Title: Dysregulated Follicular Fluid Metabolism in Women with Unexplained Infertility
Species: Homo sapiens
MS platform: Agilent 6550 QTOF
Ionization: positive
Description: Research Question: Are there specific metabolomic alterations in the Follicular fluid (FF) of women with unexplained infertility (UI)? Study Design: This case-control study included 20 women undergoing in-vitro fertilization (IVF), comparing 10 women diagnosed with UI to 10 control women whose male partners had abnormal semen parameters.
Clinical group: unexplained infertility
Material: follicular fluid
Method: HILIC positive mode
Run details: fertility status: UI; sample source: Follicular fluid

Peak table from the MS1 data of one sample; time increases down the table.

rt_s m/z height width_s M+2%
433 249.074 1.3e4 23 -
433 120.064 1.2e4 15 -
433 112.075 1.0e4 15 -
437 262.126 2.7e5 15 -
437 280.137 1.4e5 15 -
437 124.086 1.1e5 22 -
437 161.127 6.6e4 22 -
437 212.093 4.3e4 26 -
437 283.130 4.3e4 26 -
437 244.116 3.9e4 15 -
437 216.121 3.0e4 15 -
437 116.069 2.6e4 26 -
437 302.119 2.6e4 15 -
437 352.187 2.3e4 32 -
437 609.275 1.9e4 30 -
437 423.224 1.6e4 32 -
437 308.161 1.5e4 32 -
437 326.172 1.4e4 26 -
437 397.209 1.1e4 28 -
437 324.192 1.1e4 28 -
441 170.091 1.4e6 18 1
441 130.085 1.6e5 22 -
441 147.112 6.9e4 18 -
441 126.101 5.1e4 18 -
441 109.075 3.4e4 18 -
441 369.213 2.2e4 26 -
441 440.250 1.5e4 26 -
441 452.250 1.0e4 28 -
444 130.049 1.3e6 14 -
444 147.075 4.5e5 14 -
444 169.056 5.6e4 14 -
444 191.038 4.9e4 14 -
444 190.117 3.0e4 10 -
444 337.169 2.0e4 13 -
444 101.070 1.5e4 14 -
444 151.046 1.5e4 14 -
444 102.054 1.4e4 22 -
448 258.108 1.8e6 13 1
448 104.106 2.6e5 13 -
448 280.090 1.1e5 13 -
448 176.102 8.8e4 9 -
448 184.072 2.9e4 13 -
451 385.172 2.8e5 13 5
451 408.187 4.7e4 14 -
451 496.204 1.3e4 10 -
454 385.208 1.6e5 20 5
454 399.223 3.2e4 20 -
454 371.193 1.7e4 16 -
454 861.402 1.1e4 13 -
457 239.106 1.1e7 20 6
457 477.202 3.7e6 16 9
457 261.086 2.0e6 20 4
457 499.184 1.4e6 16 9
457 737.281 1.0e6 16 17
457 975.379 6.8e5 13 25
457 715.299 2.7e5 13 15
457 277.060 1.1e5 20 10
457 953.396 8.8e4 13 24
457 221.093 6.2e4 20 5
457 759.261 3.7e4 13 18
457 521.163 3.3e4 20 -
457 131.116 3.3e4 20 -
457 515.156 3.1e4 13 19
457 753.252 1.8e4 13 26
457 997.358 1.6e4 13 -
457 503.194 1.6e4 13 -
457 157.132 1.4e4 16 -
457 217.154 1.3e4 13 -
457 237.088 1.3e4 20 -
457 195.077 1.2e4 20 -
461 394.172 1.6e5 20 5
461 283.067 6.6e4 23 5
461 413.214 5.8e4 23 -
461 604.205 3.7e4 17 12
461 450.190 3.2e4 23 9
461 309.163 3.0e4 16 -
461 547.260 1.6e4 16 13
461 521.225 1.1e4 20 -
464 159.074 3.5e4 17 -
464 354.202 3.1e4 23 -
464 473.155 1.6e4 17 -
464 467.213 1.5e4 17 -
464 407.233 1.3e4 13 28
464 339.202 1.1e4 30 -
467 156.075 5.0e5 23 -
467 110.070 3.3e5 23 -
467 490.202 4.0e4 13 -
467 351.203 1.9e4 20 -
467 349.082 1.9e4 20 -
467 366.109 1.2e4 20 -
471 234.095 2.0e5 14 -
471 252.105 4.2e4 14 -
471 216.084 4.0e4 14 -
471 132.075 2.1e4 44 -
471 262.126 1.8e4 115 -
471 116.069 1.4e4 133 -
477 171.075 1.1e5 17 -
477 365.200 6.5e4 17 -
477 367.167 1.1e4 17 -
481 309.127 2.0e6 21 2
481 291.117 5.7e5 21 2
481 273.106 5.0e5 21 -
481 141.064 1.6e5 13 -
481 225.085 1.2e5 21 -
481 208.059 8.1e4 21 -
481 238.069 3.3e4 21 -
481 256.079 2.9e4 21 -
481 255.095 1.7e4 21 -
481 331.108 1.3e4 17 -
481 237.084 1.1e4 24 -
484 229.116 5.9e4 20 -
484 220.079 1.9e4 25 -
488 264.105 3.0e4 21 -
488 282.116 2.1e4 21 -
488 326.123 2.0e4 18 -
488 246.095 1.0e4 21 -
491 202.105 1.0e4 42 -
494 275.158 1.4e4 15 -
498 250.089 1.4e4 22 -
502 297.145 4.8e4 154 -
502 351.180 1.3e4 27 -
502 259.091 1.0e4 25 -
505 157.059 6.8e4 18 -
505 111.052 3.1e4 95 -
505 323.178 2.0e4 18 8
505 295.147 1.8e4 27 -
509 337.169 4.4e5 15 2
509 293.179 1.6e4 15 -
509 217.127 1.4e4 15 -
509 173.138 1.2e4 15 -
509 114.090 1.0e4 35 -
521 269.122 8.8e4 16 -
521 368.181 1.5e4 158 -
525 169.059 1.3e4 98 -
530 130.157 1.1e4 83 -
533 164.928 1.7e4 197 -
537 220.115 2.3e4 30 -
541 332.143 5.0e5 15 2
541 288.153 1.4e5 15 -
541 198.085 7.9e4 22 -
541 154.096 5.9e4 22 -
541 282.107 1.5e4 26 -
541 278.120 1.3e4 22 -
541 436.115 1.1e4 15 -
544 318.127 6.0e5 22 2
544 238.116 6.6e4 22 -
544 300.116 6.0e4 22 -
544 274.137 2.3e4 22 -
544 256.126 1.7e4 29 -
544 190.095 1.4e4 29 -
548 283.129 5.8e4 150 5
548 354.166 2.5e4 154 -
548 241.029 2.3e4 22 -
552 304.159 4.2e4 15 -
559 250.985 4.4e4 86 -
559 131.052 1.6e4 270 -
566 382.862 1.6e4 188 -
571 246.131 2.3e4 43 -
571 218.083 1.1e4 110 -
575 188.090 3.0e4 40 -
582 130.049 2.8e5 270 -
591 318.188 2.3e4 20 -
595 560.186 3.2e4 20 7
628 262.904 1.2e4 205 -
631 376.845 1.0e4 195 -
636 217.087 1.2e4 77 -
644 159.046 1.9e5 77 -
644 177.056 5.7e4 74 -
644 137.025 2.9e4 86 5
644 116.999 1.6e4 77 -
644 354.863 1.2e4 307 -
647 173.091 6.1e5 20 1
647 156.065 7.5e4 20 -
647 135.009 5.0e4 81 -
647 191.071 2.1e4 133 -
647 128.069 1.6e4 25 -
655 149.024 1.6e4 133 -
659 259.090 2.6e4 17 -
659 298.050 2.2e4 17 -
659 127.049 1.6e4 20 -
672 204.066 4.3e4 58 5
672 275.103 3.7e4 61 -
672 250.985 1.6e4 43 -
672 144.980 1.3e4 243 -
676 586.202 5.6e4 52 9
676 312.109 1.6e4 20 -
689 252.105 4.8e4 21 -
689 234.095 2.7e4 21 -
689 132.064 1.3e4 27 -
689 216.085 1.2e4 21 -
693 290.157 2.2e4 23 -
693 391.168 2.1e4 23 -
725 160.058 3.4e4 53 -
725 255.098 1.4e4 22 -
729 139.049 5.2e4 35 -
729 218.100 3.4e4 35 -
734 484.112 1.1e4 66 12
737 276.141 4.9e4 22 -
743 294.116 2.4e4 20 -
751 309.127 1.5e6 20 2
751 291.116 1.9e5 20 2
751 147.075 1.9e5 26 -
751 273.105 7.0e4 20 -
751 189.085 4.1e4 20 -
751 225.085 2.5e4 20 -
751 172.058 2.1e4 26 -
751 146.079 1.6e4 20 -
751 208.058 1.5e4 20 -
751 130.157 1.3e4 286 -
763 282.116 4.7e4 21 -
763 120.064 1.2e4 26 -
768 275.121 9.3e4 48 3
768 217.081 3.2e4 48 -
771 184.071 1.5e4 44 -
771 284.077 1.4e4 29 -
780 528.161 1.1e5 27 7
780 262.126 2.5e4 27 -
789 146.043 4.0e4 29 -
789 204.083 2.7e4 38 -
789 268.100 2.5e4 22 -
794 295.111 2.8e4 20 -
798 235.059 3.0e5 49 3
798 159.046 1.4e5 61 3
798 275.103 3.7e4 231 15
798 249.074 3.6e4 52 -
798 295.128 2.5e4 71 -
798 366.166 1.8e4 56 -
798 425.204 1.1e4 318 -
802 212.093 1.3e5 278 4
802 283.129 6.8e4 399 5
802 135.009 3.9e4 75 5
802 261.142 3.5e4 32 -
802 354.166 3.0e4 399 -
802 423.223 1.5e4 403 -
802 176.072 1.5e4 290 -
802 326.172 1.1e4 80 -
806 368.181 1.7e4 407 -
812 391.168 1.4e4 22 -
829 279.099 1.9e4 27 -
829 170.080 1.3e4 31 -
833 187.106 3.4e4 27 -
833 247.126 2.7e4 23 -
838 118.085 8.6e4 562 -
838 160.054 1.0e4 48 -
848 130.085 2.9e4 32 -
852 162.074 4.7e4 23 -
852 144.064 3.0e4 23 -
857 116.069 1.1e4 40 -
865 292.100 3.6e5 25 2
865 310.111 2.6e5 25 2
865 274.090 4.8e4 25 -
865 154.048 1.2e4 96 -
865 226.069 1.1e4 25 -
873 147.075 1.4e5 26 -
876 276.117 5.3e5 26 2
876 219.095 4.5e4 26 -
876 175.070 1.7e4 26 -
876 259.091 1.1e4 19 -
884 130.049 3.8e5 34 1
884 102.054 6.4e4 34 -
891 148.059 4.5e5 34 1
902 438.168 3.1e4 30 -
911 205.080 4.0e4 27 -
911 235.089 1.8e4 18 -
944 262.090 1.1e4 33 -
957 311.121 1.3e4 32 -
963 291.128 2.6e4 28 -
985 175.088 1.5e4 288 -
990 607.260 6.8e4 36 -
990 608.266 5.4e4 26 -
990 606.251 1.4e4 42 -
994 274.271 2.0e4 38 -
994 323.173 1.6e4 50 -
998 816.635 7.1e4 16 -
998 772.609 6.8e4 16 -
998 728.583 6.6e4 16 -
998 860.661 6.1e4 16 -
998 684.557 5.8e4 16 -
998 904.687 5.1e4 16 -
998 640.530 4.9e4 16 -
998 391.281 4.8e4 16 -
998 596.505 4.2e4 12 -
998 593.437 4.1e4 16 -
998 571.425 3.8e4 16 -
998 549.411 3.7e4 16 -
998 615.451 3.6e4 16 -
998 948.712 3.6e4 12 -
998 413.263 3.5e4 16 -
998 527.399 3.4e4 16 -
998 552.479 3.3e4 12 -
998 637.463 2.9e4 16 -
998 992.738 2.7e4 12 -
998 505.386 2.7e4 12 -
998 659.476 2.4e4 16 -
998 158.062 2.1e4 375 -
998 483.373 2.1e4 12 -
998 681.489 2.0e4 16 -
998 508.453 2.0e4 12 -
998 703.502 1.7e4 16 -
1002 419.312 1.8e5 16 -
1002 441.294 9.9e4 16 -
1002 460.329 6.4e4 16 -
1002 338.338 5.3e4 16 -
1002 116.106 2.6e4 141 -
1002 459.321 1.9e4 16 -
1002 149.023 1.8e4 29 -
1002 303.186 1.6e4 11 -
1006 609.276 1.3e5 209 7
1006 488.391 4.4e4 16 -
1006 327.250 3.5e4 16 -
1006 447.343 3.5e4 16 -
1006 493.348 2.9e4 16 -
1006 469.324 2.4e4 13 -
1006 531.403 1.5e4 16 -
1009 516.420 1.9e4 16 -
1009 521.376 1.2e4 16 -
1018 537.531 1.4e5 21 5
1018 663.448 5.0e4 17 11
1018 652.629 1.0e4 21 -
1023 565.562 1.2e5 24 7
1023 559.512 2.2e4 37 -
1026 297.145 5.7e4 407 -
1026 587.544 2.8e4 27 8
1026 647.453 1.6e4 21 -
1026 814.625 1.1e4 24 -
1030 593.593 2.1e4 29 10
1030 352.186 2.1e4 407 -
1030 240.124 1.6e4 411 -
1030 382.862 1.6e4 52 -
1030 262.904 1.3e4 56 -
1030 364.187 1.1e4 478 -
1038 250.985 1.8e4 52 -
1038 257.199 1.7e4 29 -
1042 217.168 3.4e5 28 -
1042 279.134 4.6e4 478 -
1042 164.928 2.9e4 57 -
1042 336.156 2.7e4 411 -
1042 320.161 2.1e4 416 -
1042 333.106 1.9e4 287 7
1042 265.119 1.4e4 411 -
1046 249.074 1.3e5 254 4
1046 350.171 3.6e4 416 -
1046 421.208 1.1e4 413 -
1050 901.718 1.1e4 21 -
1055 896.762 2.1e4 20 -
1055 903.731 1.6e4 20 -
1058 455.115 7.2e4 25 9
1058 898.777 4.0e4 16 -
1058 454.118 1.6e4 25 -
1058 872.762 1.5e4 22 -
1058 808.731 1.3e4 22 -
1058 820.731 1.3e4 25 -
1058 794.716 1.2e4 25 -
1058 469.130 1.2e4 25 -
1063 876.793 3.8e4 21 -
1063 850.778 3.1e4 21 26
1063 900.792 3.0e4 22 -
1063 902.808 2.9e4 21 -
1063 874.777 2.5e4 22 -
1063 848.762 2.2e4 22 -
1063 822.746 2.1e4 22 -
1063 824.762 1.6e4 25 14
1063 796.731 1.3e4 26 -
1063 810.745 1.3e4 26 -
1063 836.762 1.3e4 21 -
1063 361.091 1.2e4 22 -
1063 463.100 1.1e4 16 -
1075 200.092 1.8e4 60 -
1092 159.046 4.9e4 234 4
1092 177.056 1.7e4 229 -
1100 135.009 1.4e4 227 -
1318 250.986 2.7e5 19 -
1318 272.967 1.1e5 19 -
1318 294.949 8.6e4 24 -
1318 310.922 3.4e4 24 -
1318 265.001 2.8e4 19 -
1318 223.974 1.6e4 24 -
1328 241.146 4.6e4 34 5
1348 357.144 1.9e4 29 -
1348 371.159 1.6e4 29 -
